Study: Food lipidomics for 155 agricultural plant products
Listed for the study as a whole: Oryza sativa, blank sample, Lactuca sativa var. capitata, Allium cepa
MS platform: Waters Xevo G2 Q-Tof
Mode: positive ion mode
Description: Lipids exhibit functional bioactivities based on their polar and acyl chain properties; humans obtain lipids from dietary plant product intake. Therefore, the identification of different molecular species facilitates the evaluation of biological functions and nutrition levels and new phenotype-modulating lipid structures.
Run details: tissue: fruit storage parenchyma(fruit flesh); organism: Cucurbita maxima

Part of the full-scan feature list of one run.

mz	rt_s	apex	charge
656.5264	172	3.2e2	-
937.6000	173	1.5e3	1
756.5261	173	1.0e3	-
975.6553	173	8.9e2	-
777.5424	173	8.9e2	-
757.5045	173	6.1e2	-
223.1297	173	3.4e2	-
630.4828	174	3.8e2	-
627.4639	176	9.2e2	-
467.3820	176	3.9e2	-
690.5082	176	3.4e2	-
389.7745	177	1.4e3	-
835.5392	177	6.7e2	-
628.4685	177	6.2e2	-
803.5643	177	6.1e2	-
770.4896	178	6.9e2	-
854.5611	178	6.4e2	-
754.4719	178	3.9e2	-
1139.6420	178	3.6e2	-
832.5587	180	1.0e3	-
876.5510	180	9.3e2	-
737.5021	180	7.9e2	-
850.5486	181	1.4e3	-
849.5086	181	1.1e3	1
627.4562	181	9.4e2	-
599.4082	181	8.3e2	-
844.5707	181	8.1e2	-
954.5744	181	7.6e2	-
748.5129	181	7.5e2	-
768.5042	181	3.7e2	-
806.5311	182	1.2e3	1
763.5314	182	9.5e2	-
568.4147	182	7.2e2	-
843.5572	182	6.7e2	-
749.5092	182	6.2e2	-
870.6053	182	5.0e2	-
940.6123	182	4.8e2	-
914.5821	182	4.0e2	-
422.3350	183	9.2e2	-
836.5150	183	7.3e2	-
759.5192	183	6.2e2	-
956.6227	183	5.7e2	-
619.4426	183	4.4e2	-
588.4598	183	4.0e2	-
785.5345	183	3.8e2	-
743.5047	183	3.2e2	-
804.5567	184	7.1e2	-
763.5011	184	6.1e2	-
191.0736	184	5.8e2	-
689.4903	184	4.3e2	-
209.0819	186	1.5e3	-
851.5936	186	1.5e3	-
754.5550	186	1.3e3	-
1154.7044	186	6.5e2	-
710.4657	186	5.0e2	-
586.4161	188	9.3e2	-
872.6252	188	5.0e2	-
836.5456	190	7.1e2	-
740.5117	190	5.9e2	-
473.3604	190	4.6e2	-
801.5645	192	1.4e3	-
767.5207	192	4.3e2	-
605.4734	192	4.2e2	-
955.6063	193	1.5e3	-
664.5077	193	9.1e2	1
850.5769	193	7.2e2	-
846.5813	193	6.4e2	1
824.5465	193	5.0e2	-
689.4724	193	4.4e2	-
835.5614	194	1.0e3	-
953.5861	194	8.9e2	-
1136.6880	194	8.6e2	-
849.5868	194	5.4e2	-
822.5782	194	3.5e2	-
988.6949	194	3.4e2	-
832.5940	194	1.1e3	-
857.6096	194	3.0e2	-
838.5774	194	3.0e2	-
952.6481	196	6.3e2	-
871.6176	196	4.5e2	-
758.5603	197	9.0e2	-
854.5689	197	6.9e2	-
181.1239	197	3.3e2	-
834.5709	197	3.3e2	-
587.4447	199	8.9e2	-
378.7829	199	8.6e2	2
391.7882	199	6.7e2	-
979.5815	199	5.8e2	-
600.4244	199	5.6e2	-
838.5583	201	9.8e2	-
149.9332	201	8.6e2	-
784.5488	201	7.4e2	-
391.7761	201	7.3e2	-
858.6256	201	4.4e2	-
852.5913	204	1.5e3	-
611.4631	204	1.1e3	-
682.5325	206	3.6e2	-
754.5404	207	9.8e2	-
789.5704	207	7.8e2	-
188.9553	207	7.1e2	-
533.4203	207	7.0e2	-
688.4796	207	6.7e2	-
170.1348	207	3.3e2	-
970.6727	209	6.9e2	-
493.3851	209	3.6e2	-
860.5833	211	1.1e3	-
608.4983	211	7.9e2	-
1004.6444	211	6.0e2	-
994.6793	211	5.3e2	-
858.5813	211	4.5e2	-
841.5724	213	1.1e3	-
781.5166	213	1.0e3	-
820.5948	213	1.0e3	-
446.3605	213	6.2e2	-
826.5750	213	6.1e2	-
690.5357	213	4.3e2	-
856.5735	213	3.7e2	-
810.5373	215	1.1e3	1
806.6021	215	6.0e2	-
600.5007	215	5.6e2	-
884.6187	215	4.8e2	-
828.5953	216	1.1e3	-
629.4796	216	9.9e2	-
803.6040	216	9.8e2	-
279.1584	216	4.5e2	-
149.9318	219	1.2e3	-
844.6163	219	9.3e2	-
190.9575	219	8.7e2	-
842.5792	219	8.3e2	-
689.4913	219	3.7e2	-
808.5583	221	1.1e3	-
828.6229	221	4.2e2	-
665.5457	223	1.3e3	-
624.5089	223	1.1e3	-
974.7155	225	1.4e3	-
335.2595	225	1.1e3	-
843.5890	225	1.0e3	-
798.5137	225	9.8e2	-
975.7371	225	8.0e2	-
632.5173	225	4.9e2	-
711.4819	225	4.0e2	-
848.5413	225	3.3e2	-
856.6077	227	1.5e3	-
812.5539	227	1.1e3	-
716.5240	227	7.9e2	-
688.4982	227	6.3e2	-
974.7344	227	6.2e2	-
170.1305	227	5.9e2	-
806.5632	229	9.7e2	1
790.5500	231	1.3e3	-
957.7228	231	1.3e3	-
992.7267	231	4.7e2	-
999.7533	231	4.1e2	-
761.5333	234	1.3e3	-
816.5648	234	1.1e3	-
954.7034	234	7.7e2	-
815.6129	238	8.6e2	-
868.6135	238	6.0e2	-
1519.0771	238	4.8e2	-
808.5897	240	1.5e3	-
190.9609	240	7.1e2	-
889.7022	240	3.4e2	-
188.9557	244	6.4e2	-
776.5541	247	1.1e3	-
954.6863	247	1.0e3	1
978.7601	247	6.8e2	-
974.7291	247	6.5e2	-
988.6803	247	6.4e2	-
819.5990	247	3.7e2	-
170.1269	247	3.7e2	-
939.7136	247	3.5e2	-
1523.1238	249	1.0e3	-
961.7812	249	6.0e2	1
934.7394	251	7.8e2	-
912.6790	251	6.5e2	-
1519.1346	251	6.3e2	-
974.6654	257	7.0e2	-
884.6122	257	5.3e2	-
907.6938	257	4.5e2	-
887.6725	257	3.8e2	-
974.7082	259	7.8e2	-
710.4653	259	4.4e2	-
889.6826	261	7.4e2	-
730.5442	261	7.3e2	-
888.6501	261	6.7e2	-
188.9612	261	6.2e2	-
569.4400	261	5.7e2	-
943.7442	263	1.1e3	-
916.7342	265	5.2e2	-
984.7337	265	3.3e2	-
914.6871	267	7.0e2	-
257.1938	267	3.3e2	-
184.0747	269	8.5e2	-
940.7282	271	1.3e3	-
1530.1342	271	1.3e3	-
761.4693	271	1.2e3	-
1571.1993	271	1.0e3	-
1570.1760	271	9.3e2	-
826.6106	271	8.6e2	-
976.7490	271	4.7e2	-
786.9105	274	1.3e3	-
846.6587	274	9.6e2	-
732.5558	276	1.4e3	-
824.6188	276	1.2e3	-
935.7209	276	8.7e2	-
207.1610	277	3.9e2	-
910.6389	277	3.5e2	-
1543.1852	278	8.9e2	1
1566.1606	278	6.5e2	-
712.5008	278	4.8e2	-
976.7152	280	3.3e2	-
577.5252	282	1.1e3	-
933.7126	282	5.6e2	-
858.6746	282	3.0e2	-
801.5181	284	1.6e3	-
983.7637	284	1.0e3	-
930.7279	284	8.3e2	-
900.6878	284	6.9e2	-
888.6764	284	6.7e2	-
979.7534	284	4.8e2	-
871.6801	286	8.5e2	-
821.5777	286	5.8e2	-
892.5080	286	5.5e2	-
337.2727	288	1.1e3	-
689.4906	288	7.4e2	-
984.7479	288	5.5e2	-
1004.7725	288	4.9e2	-
957.7356	288	3.6e2	-
1012.7571	288	3.0e2	-
856.6347	290	5.7e2	-
891.7075	290	5.5e2	-
718.5299	290	5.3e2	-
984.7731	290	4.9e2	-
671.4619	290	4.2e2	-
889.6823	292	9.1e2	-
648.5500	292	6.6e2	-
836.6524	292	4.4e2	-
906.6859	292	3.7e2	-
798.5588	293	6.1e2	-
1196.8349	293	5.7e2	-
915.7059	293	5.4e2	-
986.7384	293	4.2e2	-
941.7254	294	1.0e3	-
690.5074	294	7.8e2	-
612.1858	294	6.3e2	-
710.4766	294	5.3e2	-
976.7642	294	4.8e2	-
1002.7566	294	4.5e2	-
909.7057	294	3.3e2	-
675.5656	295	1.4e3	-
780.5437	295	9.4e2	-
965.7395	295	6.2e2	-
987.7874	295	5.4e2	-
862.6771	297	5.7e2	-
827.6131	297	5.2e2	-
1001.7692	297	4.9e2	-
711.4625	297	2.9e2	-
959.7537	297	1.5e3	-
922.7135	297	7.0e2	-
167.0359	297	5.1e2	-
1002.7932	297	3.3e2	-
985.7756	298	1.5e3	-
866.6927	298	8.5e2	-
938.7167	298	8.2e2	-
772.5699	298	6.7e2	-
950.7126	298	5.5e2	-
921.7073	298	4.5e2	-
781.5624	299	1.4e3	-
932.7250	299	6.2e2	-
817.6453	299	5.4e2	-
972.7555	299	5.0e2	1
688.4932	300	1.2e3	-
780.5542	300	8.6e2	-
987.7623	300	7.9e2	1
805.6238	300	7.9e2	-
812.6264	300	7.9e2	-
960.6328	300	6.7e2	-
791.6280	300	6.4e2	-
961.6627	300	5.2e2	-
799.6013	300	3.4e2	-
796.5631	302	1.4e3	-
781.5746	302	1.3e3	-
949.7050	302	1.2e3	-
783.5836	302	1.0e3	-
810.6149	302	9.0e2	-
773.5855	302	7.8e2	-
939.7479	302	6.4e2	-
846.6632	302	4.6e2	-
948.7892	302	4.5e2	-
836.6710	302	4.0e2	-
762.5824	304	1.2e3	-
830.6475	304	1.0e3	-
947.7561	304	8.0e2	-
811.6353	304	6.7e2	-
631.4665	304	6.5e2	-
954.7508	304	5.1e2	-
613.5570	304	3.9e2	-
593.5140	305	1.5e3	-
149.9315	305	1.0e3	-
970.7713	305	9.0e2	-
958.7193	305	6.6e2	-
551.4285	305	6.2e2	-
685.4403	305	3.0e2	-
624.5469	306	1.5e3	-
651.5667	306	1.0e3	-
933.7215	306	8.1e2	-
149.0240	306	7.1e2	-
966.7808	306	5.8e2	-
969.8031	306	5.0e2	-
666.5659	306	3.5e2	-
957.7377	306	3.5e2	-
891.6961	308	1.6e3	1
829.6634	308	1.1e3	-
907.6937	308	1.0e3	-
147.9322	308	1.0e3	-
843.6411	308	8.3e2	-
818.6569	308	5.7e2	-
207.1586	308	3.0e2	-
865.6840	309	1.6e3	-
892.7209	309	1.2e3	-
901.7103	309	7.3e2	-
983.7634	309	6.2e2	-
932.7178	309	6.1e2	-
974.7521	309	5.9e2	-
984.7459	309	5.9e2	-
710.4738	309	5.3e2	-
908.7157	309	4.9e2	-
978.7422	309	4.5e2	-
794.6332	309	3.7e2	-
956.7265	309	3.4e2	-
909.7151	310	7.0e2	-
812.6566	310	6.9e2	-
899.7068	310	4.9e2	-
969.7323	310	4.2e2	-
279.1552	310	3.6e2	-
391.2846	311	1.2e3	-
968.7712	311	1.1e3	-
967.7009	311	8.2e2	1
925.7203	311	7.9e2	-
792.6248	311	7.8e2	-
838.6765	311	7.4e2	-
690.4966	311	6.1e2	-
793.6452	311	5.8e2	-
864.6627	311	5.4e2	-
842.5986	311	4.2e2	-
896.6743	311	4.0e2	-
679.6001	311	3.8e2	-
870.7175	311	3.0e2	-
752.6367	312	1.0e3	-
902.7174	312	6.8e2	-
940.6883	312	4.8e2	-
911.7094	312	4.5e2	-
573.4862	312	4.3e2	-
839.6692	312	3.6e2	-
570.4384	313	1.2e3	-
894.7282	313	1.1e3	-
864.6869	313	1.0e3	-
892.6932	313	8.4e2	-
650.5688	313	8.0e2	-
952.7246	313	7.8e2	-
951.7183	313	7.6e2	-
676.5599	313	4.8e2	-
554.4392	313	3.7e2	-
893.5424	314	1.6e3	1
892.5399	314	7.4e2	-
939.7166	314	6.3e2	-
905.7021	314	5.6e2	-
712.4818	314	5.2e2	-
870.6872	314	4.9e2	-
691.5077	314	4.6e2	-
904.7547	316	1.4e3	1
581.5487	316	9.9e2	-
923.7110	316	8.5e2	-
190.9574	316	8.0e2	-
899.6874	316	6.4e2	-
898.7340	316	6.3e2	-
856.6030	316	5.9e2	-
683.6275	316	5.6e2	-
910.7145	316	5.6e2	-
935.7214	316	4.5e2	-
669.4215	316	3.6e2	-
791.6530	316	3.4e2	-
949.7835	317	1.1e3	-
987.7916	317	1.0e3	-
879.7436	317	9.7e2	-
940.7282	317	9.0e2	1
810.6046	317	6.4e2	-
149.0233	317	6.1e2	-
763.6163	317	6.1e2	-
899.7147	317	6.1e2	-
445.3655	317	5.1e2	-
964.6904	317	4.6e2	1
872.6972	317	3.9e2	-
546.5120	317	3.4e2	-
778.6546	317	1.5e3	1
580.5441	317	1.5e3	-
894.7426	317	1.2e3	-
972.7912	317	1.0e3	-
939.7514	317	7.3e2	-
811.6065	317	6.5e2	-
